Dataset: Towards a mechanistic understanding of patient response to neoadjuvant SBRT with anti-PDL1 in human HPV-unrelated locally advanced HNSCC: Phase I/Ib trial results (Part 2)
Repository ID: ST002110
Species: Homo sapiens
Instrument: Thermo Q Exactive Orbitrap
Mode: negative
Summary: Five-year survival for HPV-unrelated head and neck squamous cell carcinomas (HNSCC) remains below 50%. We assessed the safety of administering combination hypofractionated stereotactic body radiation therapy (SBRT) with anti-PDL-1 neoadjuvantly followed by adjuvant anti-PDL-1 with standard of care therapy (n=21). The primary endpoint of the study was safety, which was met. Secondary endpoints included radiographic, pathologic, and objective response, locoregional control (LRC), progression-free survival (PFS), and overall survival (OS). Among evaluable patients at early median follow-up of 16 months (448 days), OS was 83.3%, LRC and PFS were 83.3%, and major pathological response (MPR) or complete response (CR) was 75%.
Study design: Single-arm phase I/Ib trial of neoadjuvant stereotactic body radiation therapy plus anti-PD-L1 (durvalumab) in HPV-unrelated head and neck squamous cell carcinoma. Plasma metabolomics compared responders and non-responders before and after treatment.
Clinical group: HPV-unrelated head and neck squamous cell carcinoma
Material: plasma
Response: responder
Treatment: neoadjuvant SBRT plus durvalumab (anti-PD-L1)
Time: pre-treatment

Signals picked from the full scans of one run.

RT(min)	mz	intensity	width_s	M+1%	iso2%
1.81	443.244	2.8e6	2	27	-
1.81	219.113	2.6e6	2	11	-
1.81	461.203	2.1e6	2	29	6
1.81	116.927	1.5e6	11	-	-
1.81	275.054	1.1e6	2	-	-
1.81	289.106	9.4e5	2	16	-
1.81	159.117	9.4e5	2	-	-
1.81	267.124	7.9e5	2	16	-
1.81	119.085	6.1e5	2	-	-
1.81	117.070	5.9e5	2	-	-
1.81	299.044	4.7e5	4	-	-
1.81	277.051	4.3e5	2	-	-
1.81	500.229	4.1e5	2	31	-
1.81	465.225	4.0e5	2	-	-
1.81	397.205	3.6e5	2	26	-
1.81	383.226	3.4e5	2	27	-
1.81	119.049	3.2e5	2	7	-
1.81	253.017	3.2e5	2	-	-
1.81	317.106	2.3e5	2	-	-
1.81	299.099	1.3e6	5	8	6
1.81	621.328	1.2e6	2	39	8
1.81	369.174	6.8e5	2	22	5
1.81	310.160	5.6e5	2	37	-
1.81	215.128	5.2e5	2	12	-
1.82	239.077	4.7e6	6	4	7
1.82	285.083	3.0e6	7	9	6
1.82	240.077	3.3e5	6	17	-
1.82	191.107	2.9e5	2	-	-
1.82	299.005	2.3e5	2	-	-
1.83	448.307	1.5e6	2	28	5
1.83	178.086	9.0e5	2	9	-
1.84	239.091	1.6e6	1	13	-
1.84	228.160	8.9e5	2	13	-
1.84	188.071	5.2e5	2	11	-
1.84	540.331	2.5e5	6	-	-
1.85	173.117	5.6e5	2	9	109
1.85	151.075	3.7e5	2	-	-
1.85	263.129	2.3e5	2	-	-
1.85	227.128	2.2e5	4	-	-
1.86	159.117	2.1e6	2	13	-
1.86	157.101	2.5e5	2	-	-
1.86	251.129	2.2e5	2	-	-
1.88	144.044	1.2e6	2	8	-
1.88	229.144	9.4e5	2	12	-
1.88	207.105	8.2e5	8	6	3
1.88	134.893	6.1e5	9	-	-
1.88	568.362	3.0e5	7	29	5
1.88	241.144	2.8e5	5	-	-
1.89	242.176	6.1e6	2	14	-
1.89	449.254	4.2e5	2	26	-
1.90	192.066	2.1e5	2	-	-
1.91	263.129	3.3e5	2	-	-
1.91	240.160	2.2e5	4	13	-
1.91	277.184	7.6e5	3	15	4
1.91	153.091	2.5e5	2	-	-
1.92	187.133	2.1e5	2	-	-
1.93	265.148	3.4e6	2	13	-
1.93	297.153	8.4e5	2	17	5
1.94	291.200	2.1e5	3	-	-
1.95	243.160	8.8e5	2	15	-
1.96	311.169	1.1e6	3	19	5
1.96	206.082	7.4e5	2	11	-
1.97	540.330	1.4e6	3	27	5
1.97	267.124	6.3e5	2	15	-
1.97	325.184	2.0e6	2	19	4
1.97	554.346	1.1e6	2	28	5
1.98	165.091	3.1e5	2	10	-
1.98	351.203	2.2e5	9	19	55
1.99	339.200	6.7e5	2	22	4
2.00	407.280	2.6e5	2	-	-
2.02	293.176	3.2e5	2	17	-
2.12	205.123	3.8e6	2	14	-
2.12	159.117	5.4e5	2	-	-
2.12	535.418	2.4e5	2	34	-
2.14	157.122	5.9e5	2	-	-
2.17	147.030	2.5e6	20	6	2
2.17	124.014	1.8e6	15	4	-
2.17	122.035	1.7e6	21	-	-
2.17	99.019	1.2e6	15	3	-
2.17	134.035	1.0e6	21	-	-
2.17	100.998	9.4e5	16	-	-
2.17	145.014	9.0e5	20	-	-
2.17	133.014	7.2e5	20	6	-
2.17	174.041	7.0e5	20	-	-
2.17	161.046	6.9e5	20	7	-
2.17	155.035	6.1e5	20	-	-
2.17	97.003	5.5e5	15	-	-
2.17	142.015	5.2e5	21	-	-
2.17	144.019	5.0e5	19	-	-
2.17	123.030	4.9e5	15	-	-
2.17	103.016	4.6e5	5	-	-
2.17	138.030	3.3e5	15	-	-
2.17	136.014	3.3e5	15	-	-
2.17	121.027	3.2e5	19	-	-
2.17	144.030	3.0e5	19	-	-
2.17	198.041	2.8e5	20	-	-
2.17	184.026	2.6e5	20	-	-
2.17	160.025	2.5e5	20	-	-
2.17	111.019	2.1e5	15	-	-
2.20	92.024	2.0e6	20	4	-
2.20	108.019	1.6e6	14	-	-
2.20	116.024	1.2e6	20	6	6
2.20	117.019	1.1e6	20	6	-
2.20	118.003	9.2e5	14	-	-
2.20	66.008	6.8e5	15	-	-
2.20	132.019	6.7e5	14	-	-
2.20	69.008	5.6e5	13	-	-
2.20	102.008	4.9e5	13	-	-
2.20	94.003	4.7e5	13	-	-
2.20	89.013	4.5e5	13	-	-
2.20	107.011	4.4e5	13	-	-
2.20	173.046	4.3e5	20	-	-
2.20	146.035	4.2e5	20	-	-
2.20	65.997	4.2e5	13	-	-
2.20	107.024	4.2e5	13	-	-
2.20	149.046	3.8e5	20	7	-
2.20	119.024	3.5e5	16	-	-
2.20	148.050	2.9e5	21	-	-
2.20	158.035	2.6e5	19	-	-
2.20	142.040	2.5e5	20	-	-
2.20	123.019	2.4e5	15	-	-
2.20	106.003	2.4e5	13	-	-
2.20	98.023	2.3e5	15	-	-
2.20	133.998	2.2e5	14	-	-
2.20	150.030	2.1e5	21	-	-
2.20	107.035	1.2e6	25	4	-
2.20	141.019	1.2e6	19	6	3
2.20	157.051	9.6e5	23	-	-
2.20	159.030	9.3e5	20	-	-
2.20	156.030	6.7e5	20	-	-
2.20	158.046	5.0e5	20	-	-
2.20	135.030	4.6e5	20	-	-
2.20	186.041	4.4e5	20	10	-
2.20	168.030	3.9e5	19	-	-
2.20	172.025	3.8e5	20	-	-
2.20	171.030	3.1e5	19	-	-
2.20	128.012	2.5e5	19	-	-
2.20	109.003	2.3e5	13	-	-
2.20	169.051	2.3e5	20	-	-
2.20	157.014	2.2e5	20	-	-
2.20	200.057	2.2e5	20	-	-
2.21	171.138	2.5e5	1	-	-
2.21	103.016	4.4e5	6	-	-
2.21	95.024	3.8e5	15	-	-
2.21	68.013	2.3e5	15	-	-
2.22	132.038	2.3e5	20	-	-
2.23	143.035	8.6e5	20	-	-
2.23	130.027	4.0e5	20	-	-
2.23	197.057	2.7e5	19	-	-
2.24	65.013	1.1e6	16	5	-
2.24	104.024	7.0e5	13	-	-
2.24	80.000	4.8e5	15	-	-
2.24	98.011	3.5e5	13	-	-
2.24	144.043	3.5e5	19	-	-
2.24	110.035	3.0e5	16	-	-
2.26	131.035	3.2e6	20	-	-
2.26	184.062	3.9e5	24	-	-
2.26	146.046	3.5e5	20	-	-
2.26	119.035	2.7e5	20	-	-
2.26	90.008	3.0e6	13	-	-
2.26	120.019	2.0e6	20	6	-
2.26	93.008	1.6e6	13	-	-
2.26	170.046	8.6e5	20	-	-
2.26	163.025	4.1e5	15	-	-
2.26	188.057	3.1e5	20	-	-
2.26	121.014	2.5e5	15	-	-
2.26	82.016	2.2e5	13	-	-
2.29	182.046	4.8e5	19	-	-
2.29	183.041	2.1e5	20	-	-
2.31	103.016	4.6e5	3	-	-
2.31	196.062	2.4e5	25	-	-
2.38	103.016	3.4e5	6	-	-
2.39	199.170	5.4e5	2	-	-
2.48	389.309	1.6e6	51	24	-
2.48	375.293	8.3e5	29	23	-
2.54	277.217	1.1e6	2	16	-
2.66	303.233	3.3e5	2	22	-
2.67	227.201	1.6e6	2	15	-
2.71	253.217	1.1e6	2	17	-
2.78	279.233	7.4e6	2	19	2
2.87	241.217	2.2e5	2	-	-
2.89	103.016	2.5e5	16	-	-
2.94	103.016	2.5e5	8	-	-
3.06	103.016	2.5e5	3	-	-
3.09	255.232	1.8e7	2	17	1
3.09	511.473	3.3e5	2	35	-
3.09	585.528	2.8e5	2	39	-
3.13	174.041	5.8e5	48	9	-
3.13	172.025	3.7e5	43	-	-
3.14	103.016	4.5e5	4	-	-
3.14	281.248	1.3e7	2	19	2
3.14	131.035	3.5e6	43	-	-
3.14	83.024	2.9e6	44	3	-
3.14	90.008	2.9e6	39	4	1
3.14	92.024	2.2e6	40	4	2
3.14	147.030	2.1e6	43	6	2
3.14	120.019	1.8e6	43	-	-
3.14	93.008	1.4e6	6	4	-
3.14	108.019	1.4e6	6	4	2
3.14	116.024	1.4e6	39	7	4
3.14	122.035	1.4e6	43	5	-
3.14	141.019	1.2e6	43	-	-
3.14	117.019	1.2e6	42	5	27
3.14	124.014	1.2e6	43	-	-
3.14	65.013	1.1e6	40	4	-
3.14	130.040	1.1e6	44	8	-
3.14	143.035	9.1e5	44	-	-
3.14	99.019	8.8e5	4	-	-
3.14	134.035	8.6e5	43	6	-
3.14	159.030	8.5e5	43	7	-
3.14	118.040	8.2e5	44	7	-
3.14	118.003	7.9e5	5	5	-
3.14	104.024	7.7e5	6	5	6
3.14	133.051	7.7e5	49	-	-
3.14	145.014	7.5e5	43	7	8
3.14	91.029	7.2e5	44	6	11
3.14	155.035	6.8e5	43	8	-
3.14	133.014	6.4e5	43	5	18
3.14	156.030	6.4e5	43	-	-
3.14	66.008	5.8e5	39	-	-
3.14	132.019	5.7e5	42	-	-
3.14	161.046	5.6e5	43	-	-
3.14	158.046	5.5e5	43	-	-
3.14	182.046	5.1e5	44	10	9
3.14	102.008	4.9e5	5	-	-
3.14	69.008	4.8e5	3	-	-
3.14	142.015	4.8e5	46	7	-
3.14	121.051	4.7e5	44	-	-
3.14	124.050	4.7e5	44	6	-
3.14	144.019	4.7e5	43	-	-
3.14	184.062	4.6e5	44	10	-
3.14	89.013	4.5e5	40	-	-
3.14	100.998	4.4e5	6	-	-
3.14	186.041	4.2e5	44	-	-
3.14	171.067	4.2e5	49	-	-
3.14	168.030	4.2e5	43	9	-
3.14	94.003	4.2e5	3	-	-
3.14	173.046	4.2e5	43	9	12
3.14	135.030	4.0e5	43	-	-
3.14	107.024	4.0e5	6	-	-
3.14	146.035	3.9e5	48	-	-
3.14	65.997	3.8e5	3	-	-
3.14	107.011	3.8e5	2	-	-
3.14	123.030	3.8e5	6	-	-
3.14	97.003	3.7e5	7	-	-
3.14	147.066	3.7e5	49	-	-
3.14	144.043	3.6e5	46	-	-
3.14	130.027	3.6e5	46	-	-
3.14	95.024	3.5e5	43	-	-
3.14	163.025	3.4e5	9	-	-
3.14	146.046	3.3e5	44	-	-
3.14	171.030	3.2e5	6	-	-
3.14	149.046	3.0e5	48	-	-
3.14	188.057	2.9e5	44	-	-
3.14	136.050	2.8e5	49	-	-
3.14	197.057	2.7e5	43	-	-
3.14	119.035	2.7e5	43	-	-
3.14	98.011	2.7e5	43	-	-
3.14	169.051	2.7e5	44	-	-
3.14	144.030	2.6e5	43	-	-
3.14	198.041	2.6e5	48	-	-
3.14	138.030	2.6e5	9	-	-
3.14	144.055	2.5e5	49	-	-
3.14	121.027	2.5e5	9	-	-
3.14	158.035	2.5e5	40	-	-
3.14	200.057	2.5e5	42	-	-
3.14	183.041	2.5e5	43	-	-
3.14	128.012	2.4e5	43	-	-
3.14	106.003	2.3e5	6	-	-
3.14	136.014	2.3e5	42	-	-
3.14	213.052	2.2e5	43	-	-
3.14	209.057	2.2e5	40	-	-
3.14	167.035	2.2e5	39	-	-
3.14	121.014	2.2e5	2	-	-
3.14	195.042	2.2e5	43	-	-
3.14	163.061	2.2e5	49	-	-
3.14	98.023	2.2e5	2	-	-
3.14	157.014	2.1e5	40	-	-
3.30	103.016	3.4e5	9	-	-
3.33	184.026	2.3e5	43	-	-
3.37	106.040	1.8e7	40	5	-
3.37	107.035	1.7e6	41	5	-
3.37	80.000	3.9e5	39	-	-
3.42	196.062	2.7e5	44	-	-
3.46	172.062	5.7e5	44	-	-
3.46	186.078	3.1e5	44	10	-
3.46	213.089	2.1e5	41	-	-
3.51	132.055	6.6e5	52	-	-
3.51	132.038	2.1e5	46	-	-
3.52	145.051	1.7e6	44	7	1
3.52	157.051	1.1e6	48	-	-
3.52	170.046	9.0e5	48	8	-
3.52	159.066	4.3e5	49	9	-
3.52	142.040	3.0e5	44	-	-
3.52	211.073	2.3e5	40	-	-
3.52	166.015	2.2e5	44	-	-
3.52	198.078	2.1e5	46	-	-
3.52	169.038	2.1e5	38	-	-
3.64	120.055	6.3e5	49	-	-
3.72	283.264	1.1e7	2	19	2
3.76	128.034	3.3e5	2	-	-
3.76	554.302	2.4e5	2	29	32
3.77	578.346	4.1e6	2	29	6
3.77	564.331	2.4e6	2	26	5
3.77	343.995	5.8e5	3	12	-
3.77	375.293	5.3e5	3	-	-
3.77	816.577	4.3e5	2	48	-
3.77	840.576	3.2e5	2	54	-
3.77	761.582	3.2e5	2	46	13
3.77	802.561	2.7e5	3	47	-
3.77	844.607	2.2e5	2	50	23
3.77	116.927	8.4e6	14	-	-
3.77	141.016	2.6e6	2	4	-
3.77	158.938	1.5e6	2	-	-
3.77	127.000	1.2e6	2	-	-
3.77	117.927	1.1e6	14	7	-
3.77	121.028	9.4e5	3	6	-
3.77	112.984	7.4e5	1	-	-
3.77	100.932	4.8e5	2	-	-
3.77	114.933	3.9e5	11	-	-
3.77	156.990	3.2e5	2	-	-
3.77	187.097	2.9e5	2	-	-
3.77	115.919	2.8e5	2	-	-
3.77	173.082	2.2e5	3	-	-
3.78	194.905	1.9e6	1	-	-
3.78	195.905	2.9e5	1	12	43
3.78	217.003	2.1e5	2	-	-
3.79	312.823	1.0e7	4	2	-
3.79	126.904	9.3e6	4	-	-
3.79	196.901	8.8e5	1	-	-
3.79	132.055	6.0e5	3	7	-
3.79	107.035	4.8e5	5	-	-
3.79	124.050	4.6e5	5	5	-
3.79	298.807	4.2e5	5	-	-
3.79	120.055	4.1e5	3	7	-
3.79	118.924	3.2e5	3	-	-
3.79	121.051	2.8e5	2	-	-
3.79	133.051	2.7e5	3	-	-
3.79	582.378	2.6e5	5	30	-
3.79	82.040	2.6e5	19	-	-
3.79	147.066	2.3e5	2	-	-
3.79	130.040	2.2e5	5	-	-
3.80	122.968	6.3e5	3	-	-
3.80	155.001	5.1e5	9	-	-
3.81	96.959	7.7e5	4	-	-
3.81	96.975	3.8e5	4	-	-
3.82	255.233	2.8e5	14	-	-
3.82	239.077	4.0e5	14	5	7
3.84	276.874	2.9e5	5	-	-
3.84	198.896	6.1e5	4	-	-
3.84	103.002	5.7e5	8	3	-
3.84	98.970	4.2e5	5	-	-
3.84	88.987	2.9e5	9	-	-
3.87	94.979	1.6e6	31	-	-
3.87	160.892	4.0e5	27	-	-
3.87	156.894	3.6e5	27	-	-
3.87	114.935	2.4e5	8	-	-
3.87	192.022	2.1e5	12	-	-
3.90	134.893	7.3e6	14	-	-
3.90	191.019	3.2e6	12	-	-
3.90	136.890	2.5e6	14	-	-
3.90	65.013	1.3e6	25	-	-
3.90	96.968	8.6e5	14	-	-
3.90	135.893	8.0e5	14	6	31
3.91	132.899	3.5e5	14	-	-
3.94	294.831	2.3e5	7	-	-
3.96	216.853	3.9e5	10	-	-
3.96	155.001	3.2e5	21	-	-
4.00	194.905	1.2e6	17	-	-
4.00	159.893	3.8e5	23	-	-
4.00	164.894	2.3e5	29	-	-
4.00	158.892	2.2e5	23	-	-
4.01	162.892	5.9e5	27	-	-
4.01	161.893	2.4e5	23	-	-
4.04	91.029	1.1e6	32	5	3
4.04	82.028	8.0e5	29	-	-
4.05	92.024	7.6e5	33	4	-
4.09	123.055	2.1e5	30	7	-
4.10	112.984	1.1e6	13	2	-
4.10	127.000	8.2e5	10	3	-
4.10	141.016	5.8e5	10	4	-
4.10	84.989	2.6e5	14	-	-
4.16	109.039	7.9e5	23	-	-
4.28	172.957	2.8e5	45	-	-
